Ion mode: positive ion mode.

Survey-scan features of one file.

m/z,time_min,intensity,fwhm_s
111.018,7.81,8.2e1,12
648.255,7.82,5.0e1,19
140.955,7.82,4.9e1,10
649.253,7.84,4.9e1,11
125.966,7.89,3.5e1,67
140.992,7.92,6.2e1,20
112.016,7.92,5.2e1,9
101.507,7.94,4.5e1,170
139.988,7.99,3.5e1,31
137.965,8.04,5.0e1,285
154.968,8.18,3.4e1,29
125.965,8.18,3.1e1,70
145.955,8.20,5.7e1,20
186.955,8.23,3.8e1,23
140.995,8.25,4.3e1,6
133.976,8.33,4.6e1,104
139.987,8.37,3.6e1,17
184.983,8.42,5.9e1,4
140.989,8.49,6.1e1,13
140.954,8.54,4.7e1,20
111.017,8.55,9.1e1,8
101.966,8.55,4.1e1,50
140.949,8.55,4.0e1,8
112.017,8.55,3.1e1,8
140.992,8.71,5.6e1,26
139.988,8.74,3.7e1,31
140.952,8.83,4.1e1,42
111.019,8.84,6.6e1,6
115.964,8.91,1.9e2,517
138.980,8.91,6.6e1,135
113.964,8.93,6.6e1,345
111.018,8.96,1.4e2,4
112.017,8.96,6.5e1,4
404.205,8.98,1.1e2,16
489.103,8.98,1.1e2,9
475.255,8.98,4.7e1,15
419.224,9.00,5.0e1,17
281.101,9.00,4.3e1,9
154.966,9.01,3.1e1,9
489.109,9.03,8.8e1,14
